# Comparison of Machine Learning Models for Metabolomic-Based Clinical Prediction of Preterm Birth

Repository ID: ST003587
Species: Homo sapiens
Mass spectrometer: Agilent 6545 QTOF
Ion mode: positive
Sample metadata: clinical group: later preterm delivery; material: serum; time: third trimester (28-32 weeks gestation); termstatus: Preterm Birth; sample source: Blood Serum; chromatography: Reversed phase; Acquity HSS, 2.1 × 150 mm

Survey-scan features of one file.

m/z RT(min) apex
846.506 4.87 3.9e3
271.061 4.87 2.8e3
141.536 4.87 1.4e3
461.292 4.87 1.3e3
997.078 4.87 7.6e2
98.975 4.87 7.3e2
317.156 4.87 1.9e3
347.159 4.87 9.0e2
372.224 4.88 1.7e3
525.302 4.88 1.1e3
352.164 4.88 2.7e3
809.973 4.88 7.9e2
143.070 4.89 1.1e3
98.044 4.89 7.2e2
140.107 4.89 1.1e3
257.135 4.89 1.0e3
703.413 4.89 9.8e2
363.155 4.89 7.7e2
181.084 4.90 4.3e3
539.307 4.90 2.3e3
538.808 4.90 1.6e3
315.136 4.90 1.3e3
900.530 4.90 8.5e2
527.817 4.90 8.4e2
691.412 4.90 8.3e2
153.055 4.90 3.1e3
997.580 4.90 1.0e3
655.734 4.90 7.3e2
483.288 4.91 1.3e3
182.087 4.91 1.2e3
516.826 4.91 1.1e3
572.360 4.91 8.8e2
268.151 4.92 1.4e3
182.190 4.92 9.5e2
340.177 4.92 1.6e3
899.532 4.92 1.2e3
809.472 4.92 8.5e2
217.154 4.93 6.0e3
243.119 4.93 2.5e3
650.380 4.93 1.3e3
705.912 4.93 1.3e3
657.369 4.93 9.9e2
265.140 4.93 9.0e2
199.094 4.93 1.8e3
297.094 4.93 1.1e3
178.086 4.94 1.4e3
345.187 4.94 8.8e2
132.080 4.94 8.5e2
572.861 4.94 8.4e2
705.412 4.95 1.8e3
435.218 4.95 1.4e3
414.200 4.95 1.1e3
627.893 4.95 8.7e2
920.538 4.95 8.3e2
279.181 4.96 3.9e3
140.095 4.96 3.3e3
109.064 4.96 2.1e3
649.876 4.96 1.6e3
183.101 4.96 9.6e2
636.371 4.96 8.5e2
121.088 4.96 7.2e2
124.533 4.97 7.5e2
761.448 4.97 1.8e3
169.086 4.97 1.8e3
706.413 4.97 8.3e2
742.301 4.97 7.8e2
213.146 4.98 1.5e3
210.110 4.98 1.0e3
817.482 4.98 9.8e2
179.064 4.99 4.2e3
165.088 4.99 1.5e3
281.098 4.99 1.5e3
814.481 4.99 7.9e2
761.947 5.00 8.6e2
231.122 5.00 1.8e3
164.557 5.01 8.7e2
583.330 5.01 8.1e2
372.224 5.01 1.0e3
175.073 5.01 1.0e3
816.480 5.02 1.9e3
760.945 5.02 1.7e3
872.515 5.03 1.9e3
362.189 5.03 1.6e3
279.119 5.04 1.8e3
927.548 5.04 1.7e3
167.038 5.04 1.0e3
213.110 5.04 9.4e2
873.015 5.04 9.3e2
125.541 5.04 7.6e2
153.090 5.04 2.7e3
181.083 5.04 1.3e3
171.101 5.04 1.2e3
225.109 5.05 5.1e3
239.088 5.05 2.9e3
114.091 5.05 1.6e3
361.182 5.05 2.3e3
928.048 5.06 1.6e3
219.098 5.06 2.0e3
199.094 5.07 5.6e3
158.063 5.07 7.1e2
359.166 5.08 1.0e3
221.114 5.08 5.4e3
401.176 5.08 1.5e3
983.080 5.08 1.2e3
188.070 5.08 9.9e2
510.295 5.08 8.8e2
479.244 5.08 8.5e2
872.012 5.09 1.5e3
244.108 5.09 1.0e3
104.043 5.09 9.1e2
297.179 5.09 7.3e2
177.088 5.09 1.7e3
150.090 5.09 9.5e2
509.291 5.10 4.2e3
251.184 5.10 2.5e3
145.070 5.10 1.7e3
983.582 5.10 1.6e3
124.557 5.10 1.5e3
317.156 5.10 1.2e3
212.059 5.10 8.8e2
384.203 5.10 1.3e3
189.088 5.11 3.2e3
213.146 5.11 1.8e3
335.136 5.11 1.8e3
928.549 5.11 1.1e3
990.586 5.11 7.2e2
184.144 5.11 1.0e3
984.083 5.11 8.5e2
221.077 5.11 7.9e2
207.063 5.13 5.4e3
253.140 5.13 1.3e3
125.096 5.13 1.0e3
233.114 5.14 7.1e2
483.292 5.14 9.0e2
594.360 5.14 8.7e2
109.101 5.15 7.2e2
232.985 5.16 1.9e3
157.133 5.16 1.8e3
267.994 5.16 7.8e2
247.093 5.17 1.8e3
287.145 5.17 1.2e3
297.179 5.17 9.6e2
406.214 5.18 1.2e3
163.549 5.18 8.5e2
256.165 5.19 1.5e3
313.125 5.19 2.9e3
240.120 5.20 2.7e3
249.109 5.20 2.3e3
224.126 5.20 7.6e2
553.317 5.20 2.7e3
267.156 5.20 1.4e3
164.104 5.20 1.3e3
131.085 5.20 8.2e2
317.192 5.21 5.0e3
405.208 5.21 2.1e3
279.119 5.22 1.5e3
207.099 5.22 5.3e3
194.117 5.22 5.0e3
135.044 5.22 2.7e3
107.512 5.22 2.0e3
263.124 5.22 1.9e3
134.097 5.24 9.0e2
291.111 5.24 3.7e3
217.106 5.24 1.6e3
403.192 5.25 1.1e3
266.174 5.25 8.7e2
255.120 5.25 4.3e3
207.158 5.25 3.1e3
123.057 5.25 2.7e3
135.080 5.25 1.1e3
491.490 5.25 1.0e3
731.757 5.26 1.6e3
725.743 5.26 8.4e2
739.738 5.26 8.3e2
283.114 5.26 3.4e3
728.748 5.26 1.3e3
130.123 5.27 3.4e3
736.731 5.27 8.3e2
386.240 5.29 1.1e3
321.130 5.29 2.6e3
353.119 5.30 3.3e3
271.151 5.30 3.1e3
295.150 5.31 2.6e3
597.344 5.31 1.8e3
429.171 5.31 2.2e3
239.126 5.31 1.8e3
337.124 5.31 9.3e2
327.140 5.32 1.7e3
287.124 5.33 8.0e2
257.135 5.34 2.2e3
186.148 5.34 1.6e3
267.156 5.34 3.4e3
449.234 5.34 1.8e3
265.103 5.35 1.0e3
275.088 5.35 7.3e2
223.093 5.35 3.4e3
197.078 5.35 1.8e3
231.023 5.35 1.2e3
149.045 5.35 9.2e2
221.114 5.36 5.1e3
245.114 5.36 2.5e3
243.119 5.37 1.9e3
249.109 5.38 2.6e3
293.135 5.38 1.6e3
209.048 5.38 2.3e3
641.370 5.38 8.7e2
447.218 5.39 1.1e3
240.193 5.39 8.8e2
332.178 5.39 8.3e2
362.221 5.40 1.5e3
167.038 5.40 1.2e3
215.065 5.40 4.6e3
125.541 5.40 2.0e3
277.140 5.40 1.2e3
208.064 5.40 8.1e2
223.130 5.41 4.2e3
225.109 5.41 2.3e3
219.098 5.41 4.7e3
153.090 5.41 2.2e3
197.116 5.41 1.5e3
331.171 5.42 9.0e2
237.109 5.43 4.4e3
638.723 5.43 3.5e3
619.750 5.43 2.9e3
524.310 5.43 1.1e3
127.538 5.43 7.2e2
272.162 5.43 8.5e2
369.150 5.43 7.3e2
630.740 5.44 1.5e3
523.307 5.45 5.7e3
107.070 5.45 1.1e3
209.114 5.45 4.6e3
247.086 5.45 2.1e3
101.043 5.45 1.3e3
145.017 5.45 1.0e3
221.078 5.46 2.3e3
283.114 5.46 1.5e3
191.115 5.46 9.5e2
354.192 5.46 8.6e2
493.259 5.47 1.3e3
241.203 5.47 3.2e3
223.169 5.47 8.0e2
279.119 5.48 1.9e3
109.064 5.48 8.2e2
359.008 5.48 1.3e3
183.062 5.48 8.3e2
123.080 5.49 3.9e3
213.049 5.49 1.5e3
391.033 5.49 7.4e2
287.145 5.50 9.4e2
165.067 5.50 1.2e3
309.165 5.50 8.4e2
291.179 5.50 7.7e2
273.168 5.51 4.8e3
125.096 5.51 1.1e3
180.033 5.51 9.9e2
227.059 5.51 3.0e3
134.546 5.51 2.8e3
227.125 5.51 2.4e3
233.075 5.51 2.3e3
171.101 5.51 1.6e3
268.085 5.51 8.1e2
211.093 5.52 3.1e3
139.006 5.52 1.4e3
491.244 5.52 9.1e2
208.085 5.52 9.1e2
497.308 5.52 8.3e2
309.130 5.53 2.3e3
345.187 5.53 9.3e2
567.333 5.53 3.7e3
233.137 5.53 1.1e3
215.127 5.54 2.1e3
375.198 5.54 1.4e3
156.560 5.54 1.2e3
376.204 5.54 7.7e2
277.101 5.54 1.3e3
537.285 5.54 9.4e2
154.122 5.55 2.6e3
453.184 5.55 1.6e3
216.195 5.55 8.9e2
329.155 5.58 1.2e3
234.993 5.58 8.9e2
262.987 5.58 7.7e2
241.104 5.58 3.0e3
197.115 5.58 2.8e3
217.989 5.58 1.3e3
283.026 5.58 7.8e2
202.017 5.59 3.7e3
208.034 5.59 2.3e3
339.017 5.59 9.0e2
231.170 5.60 1.1e3
563.197 5.60 1.0e3
331.151 5.61 1.2e3
285.166 5.62 4.0e3
205.083 5.62 3.4e3
271.114 5.62 1.0e3
611.359 5.62 2.7e3
351.109 5.62 9.7e2
188.000 5.62 8.7e2
99.080 5.63 1.7e3
210.101 5.63 4.0e3
131.001 5.63 3.9e3
275.079 5.63 3.1e3
238.141 5.63 1.6e3
191.128 5.63 1.2e3
319.150 5.63 9.7e2
71.085 5.63 7.7e2
213.110 5.64 2.8e3
217.081 5.64 2.6e3
135.554 5.64 2.3e3
172.028 5.64 1.4e3
292.069 5.64 1.4e3
155.106 5.64 8.0e2
161.065 5.64 7.6e2
109.101 5.64 1.5e3
208.130 5.64 1.5e3
265.140 5.65 1.4e3
186.221 5.65 1.3e3
167.118 5.66 3.3e3
126.549 5.66 9.9e2
303.119 5.66 9.8e2
191.032 5.66 1.2e3
307.150 5.66 1.0e3
291.119 5.67 2.0e3
235.130 5.67 1.1e3
419.223 5.67 1.7e3
273.120 5.67 8.7e2
127.112 5.67 7.3e2
234.112 5.68 3.1e3
177.088 5.68 1.5e3
122.096 5.68 1.3e3
188.106 5.68 8.8e2
416.314 5.68 1.3e3
339.186 5.69 1.2e3
300.158 5.69 8.5e2
267.120 5.69 2.8e3
655.385 5.69 1.2e3
220.131 5.70 2.4e3
239.125 5.71 1.8e3
199.094 5.72 8.4e2
335.181 5.72 7.2e2
207.158 5.72 1.4e3
235.093 5.73 1.1e3
267.156 5.73 1.3e3
261.109 5.73 7.8e2
192.065 5.74 9.0e2
280.164 5.74 8.7e2
278.174 5.74 7.5e2
287.146 5.74 2.1e3
361.201 5.75 1.5e3
489.161 5.75 1.0e3
176.071 5.75 8.6e2
253.140 5.75 4.9e3
397.145 5.75 2.2e3
463.249 5.75 1.6e3
255.120 5.76 5.3e3
224.126 5.76 1.1e3
245.174 5.77 1.4e3
227.125 5.77 9.7e2
151.070 5.77 7.3e2
301.117 5.77 2.8e3
186.049 5.77 7.2e2
98.984 5.78 3.9e3
206.562 5.78 7.7e2
299.143 5.78 9.3e2
155.046 5.78 9.1e2
311.109 5.79 8.3e2
343.135 5.80 1.9e3
309.129 5.80 1.7e3
238.141 5.81 1.5e3
169.086 5.81 1.1e3
164.071 5.81 9.6e2
383.213 5.82 1.1e3
274.140 5.82 7.7e2
207.098 5.82 4.1e3
200.127 5.82 2.4e3
300.215 5.82 1.3e3
228.120 5.83 1.5e3
269.098 5.83 8.1e2
359.007 5.83 1.6e3
251.088 5.84 3.0e3
156.068 5.84 8.9e2
266.164 5.84 7.6e2
205.082 5.84 3.0e3
311.145 5.84 2.8e3
281.097 5.84 2.6e3
191.128 5.84 2.5e3
225.109 5.84 1.9e3
155.038 5.84 1.7e3
297.171 5.84 1.3e3
507.275 5.84 1.3e3
229.076 5.84 1.2e3
290.043 5.84 1.1e3
223.048 5.84 9.4e2
292.070 5.85 5.3e3
482.189 5.85 4.9e3
172.028 5.85 4.6e3
434.158 5.85 3.7e3
247.085 5.85 3.2e3
188.000 5.85 2.9e3
